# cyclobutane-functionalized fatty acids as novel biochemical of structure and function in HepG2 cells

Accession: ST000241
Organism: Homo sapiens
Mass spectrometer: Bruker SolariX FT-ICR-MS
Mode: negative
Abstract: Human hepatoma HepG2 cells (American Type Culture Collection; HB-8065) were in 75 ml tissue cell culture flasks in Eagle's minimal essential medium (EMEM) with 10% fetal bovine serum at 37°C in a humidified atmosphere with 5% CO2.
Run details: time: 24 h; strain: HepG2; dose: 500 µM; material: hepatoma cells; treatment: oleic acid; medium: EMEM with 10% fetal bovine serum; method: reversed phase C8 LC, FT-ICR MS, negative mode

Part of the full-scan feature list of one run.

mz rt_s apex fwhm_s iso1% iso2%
1455.976 1531 5.0e5 12 93 42
1050.644 1531 3.1e5 9 54 -
1631.040 1531 1.8e5 12 - -
740.508 1533 1.6e7 13 48 11
812.525 1533 2.7e6 30 52 -
246.851 1533 9.6e5 13 45 -
1481.987 1533 6.1e5 10 83 47
713.498 1533 2.8e5 12 - -
1532.005 1533 2.5e5 12 89 -
370.270 1533 2.2e5 14 51 -
1444.031 1533 2.0e5 24 - -
1554.002 1534 2.2e5 12 94 56
1068.654 1534 2.0e5 8 50 -
270.860 1534 1.4e5 30 50 -
1026.223 1534 1.4e5 6 - -
1500.032 1534 1.4e5 4 84 -
740.525 1535 1.1e6 14 49 -
740.482 1535 5.2e5 15 45 -
1024.630 1535 3.4e5 7 67 -
740.543 1535 2.6e5 11 49 -
808.492 1536 2.1e5 25 - -
812.546 1536 1.9e5 32 62 -
747.532 1537 2.6e5 35 - -
826.540 1538 6.5e5 71 - -
778.520 1538 2.2e5 15 - -
1510.008 1538 1.5e5 9 - -
748.553 1539 1.6e6 74 - -
722.498 1539 3.2e5 11 43 -
1443.027 1539 2.1e5 16 - -
747.567 1540 2.5e5 78 - -
814.531 1541 3.5e5 30 - -
827.544 1541 3.3e5 83 - -
807.577 1541 1.5e5 16 - -
255.523 1542 3.6e5 6 - -
1054.638 1542 2.9e5 8 54 -
790.521 1543 2.7e6 22 47 13
748.513 1543 4.9e5 11 48 -
774.511 1543 2.2e5 26 60 -
263.524 1543 1.5e5 21 49 -
816.536 1545 4.2e5 10 54 -
790.502 1545 2.3e5 22 - -
838.540 1546 5.4e5 22 73 -
610.531 1546 3.8e5 10 41 -
978.645 1548 6.3e5 9 64 23
857.589 1548 1.4e5 55 - -
747.550 1549 3.4e6 71 - -
1004.660 1549 3.3e5 9 52 28
673.469 1549 2.7e5 19 - -
699.483 1549 2.1e5 22 - -
249.198 1549 2.1e5 69 47 -
891.574 1549 1.5e5 11 - -
1580.012 1549 1.4e5 25 - -
689.523 1550 3.8e5 8 37 -
665.497 1550 1.9e5 19 - -
818.572 1550 1.5e5 29 - -
702.494 1551 2.2e5 18 - -
666.510 1551 1.9e5 8 - -
1481.987 1551 1.5e5 8 - -
255.523 1552 5.5e5 10 - -
749.555 1552 4.7e5 57 - -
1286.022 1552 1.5e5 4 70 -
665.524 1553 8.1e6 15 43 11
221.853 1553 4.6e5 15 41 -
636.546 1553 2.4e5 7 39 -
728.508 1555 9.8e5 13 51 13
740.482 1555 1.9e5 12 - -
816.602 1555 1.6e5 9 - -
1363.016 1555 1.5e5 14 - -
613.495 1555 1.4e5 18 - -
640.512 1557 8.4e5 14 - -
1508.000 1557 3.9e5 15 108 -
917.587 1557 1.9e5 12 52 -
639.495 1557 1.4e5 8 - -
1361.006 1558 3.2e5 13 67 -
639.509 1559 1.9e6 15 - -
752.345 1559 5.2e5 10 40 -
1068.653 1559 4.8e5 7 71 24
962.651 1559 2.2e5 12 - -
641.515 1559 2.1e5 15 - -
383.279 1560 2.6e5 11 - -
609.547 1562 4.3e5 11 46 -
1387.018 1563 4.4e5 17 90 -
980.659 1564 1.5e5 6 - -
255.858 1565 4.8e5 7 - -
834.506 1565 3.4e5 27 55 -
864.554 1565 1.4e5 22 - -
255.523 1567 1.3e6 22 42 -
1052.659 1567 1.8e5 5 59 -
766.465 1567 1.5e5 10 - -
1527.053 1567 1.5e5 9 - -
829.514 1567 1.4e5 19 - -
778.532 1567 1.4e5 13 - -
1469.044 1568 3.8e5 21 86 -
1499.016 1568 1.5e5 21 - -
153.316 1568 1.4e5 23 - -
818.550 1568 1.4e5 18 - -
766.522 1569 2.2e7 23 46 12
792.536 1569 1.7e6 14 47 16
1534.020 1569 1.3e6 18 93 58
383.279 1569 3.1e5 14 46 -
